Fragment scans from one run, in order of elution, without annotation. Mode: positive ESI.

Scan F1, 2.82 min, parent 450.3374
450.3420 | 100 / 435.3626 | 2 / 341.2255 | 1 / 286.2644 | 1 / 285.3074 | 2 / 284.7469 | 1 / 284.2911 | 7 / 239.1535 | 1 / 172.1008 | 1 / 102.0910 | 2 / 88.0714 | 1 / 83.0871 | 1

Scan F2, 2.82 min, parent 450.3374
450.3423 | 100 / 432.3266 | 2 / 358.3073 | 2 / 341.2211 | 2 / 286.2946 | 1 / 285.2969 | 11 / 284.2941 | 36 / 240.2317 | 1 / 213.2021 | 2 / 149.0437 | 2 / 102.0933 | 2 / 89.0595 | 2 / 88.0747 | 2 / 57.0696 | 1

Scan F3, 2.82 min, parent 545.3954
545.3992 | 100 / 528.6803 | 2 / 520.3578 | 2 / 519.3803 | 3 / 513.3693 | 3 / 472.2433 | 1 / 467.3750 | 2 / 417.2434 | 2 / 415.1668 | 4 / 343.1863 | 1 / 319.1963 | 1 / 291.1461 | 2 / 238.9695 | 3 / 210.1866 | 8 / 201.1098 | 6 / 166.1242 | 1

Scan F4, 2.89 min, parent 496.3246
496.3309 | 100 / 480.3049 | 2 / 479.3152 | 2 / 379.1543 | 2 / 330.2773 | 3 / 274.2706 | 4 / 257.2636 | 7 / 256.2618 | 44 / 254.2467 | 3 / 223.0574 | 2 / 184.2065 | 4 / 102.0902 | 2 / 71.0860 | 2 / 70.0635 | 3

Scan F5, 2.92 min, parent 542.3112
542.3170 | 100 / 539.9196 | 2 / 525.4021 | 2 / 494.3465 | 1 / 453.3582 | 1 / 355.0588 | 3 / 255.1183 | 1 / 229.2326 | 11 / 228.2287 | 17 / 227.0252 | 1 / 156.1766 | 4 / 133.0844 | 3 / 84.0819 | 2

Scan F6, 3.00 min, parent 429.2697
429.2734 | 100 / 416.0498 | 3 / 415.0338 | 47 / 413.3415 | 12 / 411.3183 | 11 / 301.0233 | 16 / 294.9348 | 11 / 251.1963 | 9 / 158.9586 | 30

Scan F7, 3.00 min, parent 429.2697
429.2733 | 100 / 414.2778 | 8 / 376.2171 | 5 / 341.0130 | 24 / 285.1855 | 10 / 158.9716 | 3 / 149.0563 | 15 / 148.0110 | 10 / 147.0744 | 16

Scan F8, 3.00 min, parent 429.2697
429.2729 | 100 / 383.9631 | 17 / 339.3485 | 19 / 331.3387 | 20 / 321.3247 | 22 / 311.3019 | 10 / 275.1989 | 35 / 225.1227 | 33 / 203.0866 | 43 / 201.1982 | 13 / 94.0648 | 14 / 73.0472 | 58 / 64.9785 | 15

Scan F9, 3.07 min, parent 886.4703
886.4819 | 100 / 883.2798 | 1 / 882.3730 | 1 / 881.3057 | 1 / 880.6996 | 1 / 878.5704 | 2 / 831.4010 | 2 / 830.4100 | 5 / 706.2940 | 1 / 703.2013 | 1 / 668.2941 | 1 / 636.3215 | 1 / 612.2437 | 1 / 566.2490 | 2 / 555.1618 | 1 / 362.1075 | 1 / 242.0735 | 1

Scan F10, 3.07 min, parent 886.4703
886.4772 | 100 / 869.4991 | 1 / 860.6381 | 1 / 839.9634 | 2 / 831.5548 | 1 / 831.4240 | 3 / 830.4269 | 7 / 668.2995 | 2 / 612.2529 | 3 / 594.2399 | 2 / 560.1101 | 1 / 532.7690 | 1 / 505.2003 | 2 / 362.0888 | 1 / 251.1798 | 2 / 235.0885 | 1 / 219.1727 | 3 / 181.2142 | 1

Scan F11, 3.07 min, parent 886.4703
886.4797 | 47 / 832.4227 | 25 / 831.4193 | 75 / 830.4163 | 100 / 726.5234 | 4 / 725.5108 | 7 / 668.2942 | 4 / 652.3161 | 4 / 617.5096 | 5 / 614.2390 | 4 / 613.2591 | 25 / 612.8709 | 4 / 612.2462 | 83 / 594.2410 | 27 / 538.1736 | 4 / 470.0998 | 4 / 276.0789 | 4 / 163.1054 | 4

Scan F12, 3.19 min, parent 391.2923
308.2345 | 15 / 268.1686 | 8 / 267.1715 | 100 / 227.1410 | 40 / 221.1402 | 33 / 137.1053 | 27 / 125.1319 | 40

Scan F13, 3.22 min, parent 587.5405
587.5474 | 100 / 570.5259 | 1

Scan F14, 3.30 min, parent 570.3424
570.3508 | 100 / 555.3279 | 1 / 281.0543 | 2 / 274.2693 | 1 / 256.2621 | 7 / 88.0733 | 4

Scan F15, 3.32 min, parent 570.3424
570.3492 | 100 / 330.2785 | 1 / 281.0419 | 2 / 274.2657 | 2 / 265.0168 | 3 / 258.2711 | 1 / 258.2141 | 1 / 257.2679 | 5 / 256.2626 | 33 / 184.2012 | 1 / 176.1070 | 1 / 88.0772 | 3 / 70.0636 | 1

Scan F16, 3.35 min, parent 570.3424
570.3495 | 100 / 554.3161 | 1 / 478.3260 | 1 / 383.8321 | 1 / 330.2877 | 1 / 305.1190 | 1 / 297.0810 | 2 / 281.0483 | 1 / 258.2324 | 1 / 257.2689 | 2 / 256.2584 | 5 / 238.9678 | 1 / 102.0859 | 1 / 88.0704 | 1 / 70.0637 | 1

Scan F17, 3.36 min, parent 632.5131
599.4787 | 12 / 558.4189 | 61 / 533.0481 | 41 / 477.3910 | 22 / 476.3857 | 25 / 449.3610 | 35 / 448.3580 | 86 / 409.3017 | 22 / 408.3079 | 24 / 376.2773 | 15 / 362.2943 | 21 / 251.1846 | 11 / 250.7695 | 10 / 250.1821 | 100 / 179.1393 | 20

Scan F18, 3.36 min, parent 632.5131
632.5168 | 100 / 617.5096 | 3 / 571.5271 | 3 / 532.4857 | 3 / 476.3936 | 6 / 447.3568 | 3 / 433.3378 | 7 / 429.1008 | 3 / 390.3340 | 3 / 377.2754 | 5 / 353.3469 | 5 / 293.1735 | 2 / 260.0576 | 4 / 258.0844 | 4 / 251.1794 | 5 / 250.1796 | 39 / 249.1783 | 8 / 240.2264 | 6

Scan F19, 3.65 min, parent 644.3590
644.3644 | 100 / 478.3129 | 2 / 372.0976 | 2 / 371.1025 | 2 / 356.0592 | 2 / 283.2670 | 3 / 275.2736 | 2 / 266.9969 | 2 / 257.2675 | 2 / 256.2616 | 30 / 212.2346 | 2 / 207.0370 | 3 / 123.1129 | 2 / 88.0772 | 2 / 73.0441 | 4 / 73.0321 | 2 / 70.0646 | 3 / 55.0398 | 2

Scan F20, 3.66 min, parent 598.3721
598.3785 | 100 / 479.3106 | 1 / 372.0968 | 1 / 363.3218 | 1 / 358.3327 | 1 / 358.3001 | 1 / 345.1831 | 1 / 286.3062 | 1 / 286.2509 | 3 / 285.2917 | 1 / 284.2928 | 7 / 281.0527 | 3 / 212.2487 | 1 / 147.0826 | 1 / 102.0964 | 1 / 88.0732 | 4

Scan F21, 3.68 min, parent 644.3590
644.3674 | 100 / 554.3339 | 2 / 373.1074 | 1 / 371.1000 | 3 / 356.0742 | 3 / 355.0618 | 2 / 330.2741 | 1 / 275.2691 | 1 / 274.2802 | 2 / 258.2631 | 1 / 258.2239 | 3 / 257.2675 | 5 / 256.2626 | 24 / 202.1759 | 4 / 119.0573 | 2 / 102.0928 | 5 / 88.0765 | 3 / 73.0496 | 2

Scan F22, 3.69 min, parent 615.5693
613.5955 | 55 / 567.1951 | 42 / 556.4584 | 100 / 550.0741 | 56 / 516.1398 | 41 / 417.3188 | 32 / 373.0929 | 46 / 360.0621 | 37

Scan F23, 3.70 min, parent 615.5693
462.9745 | 39 / 376.2518 | 31 / 357.0780 | 44 / 333.2509 | 30 / 277.6994 | 42 / 275.1376 | 33 / 246.2355 | 59 / 230.1940 | 38 / 226.9502 | 57 / 222.0930 | 35 / 191.0211 | 32 / 175.1524 | 35 / 173.0748 | 38 / 126.0499 | 43 / 82.0272 | 29 / 79.0246 | 33 / 75.0254 | 74 / 57.0689 | 100

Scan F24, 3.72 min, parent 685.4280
685.4371 | 100

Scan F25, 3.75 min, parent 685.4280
685.6660 | 1 / 685.6024 | 1 / 685.4382 | 100

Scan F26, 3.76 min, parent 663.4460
607.3794 | 6 / 552.3397 | 6 / 551.3298 | 15 / 497.2737 | 8 / 496.2692 | 36 / 495.3442 | 3 / 495.2673 | 100 / 441.2029 | 3 / 440.2064 | 12 / 439.2025 | 54 / 384.1404 | 5 / 383.1400 | 25 / 328.0776 | 4 / 327.0769 | 9 / 307.1063 | 4 / 57.0692 | 17

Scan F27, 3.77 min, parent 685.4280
685.6208 | 1 / 685.4386 | 100

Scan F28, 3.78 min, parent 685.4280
685.4376 | 100 / 658.0577 | 1

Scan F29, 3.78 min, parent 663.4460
552.3283 | 9 / 551.3276 | 16 / 497.2697 | 5 / 496.2706 | 37 / 495.2655 | 100 / 441.2070 | 4 / 440.2051 | 14 / 439.2046 | 47 / 384.1432 | 8 / 383.1390 | 9 / 327.0736 | 12 / 57.0705 | 13

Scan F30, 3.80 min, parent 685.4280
685.5893 | 1 / 685.4360 | 100

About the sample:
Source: Antarctic bacteria
Acquired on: Agilent QTOF
Study: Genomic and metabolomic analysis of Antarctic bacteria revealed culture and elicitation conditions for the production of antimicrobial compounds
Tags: Metabolome, Antarctic, Bacteria
MassIVE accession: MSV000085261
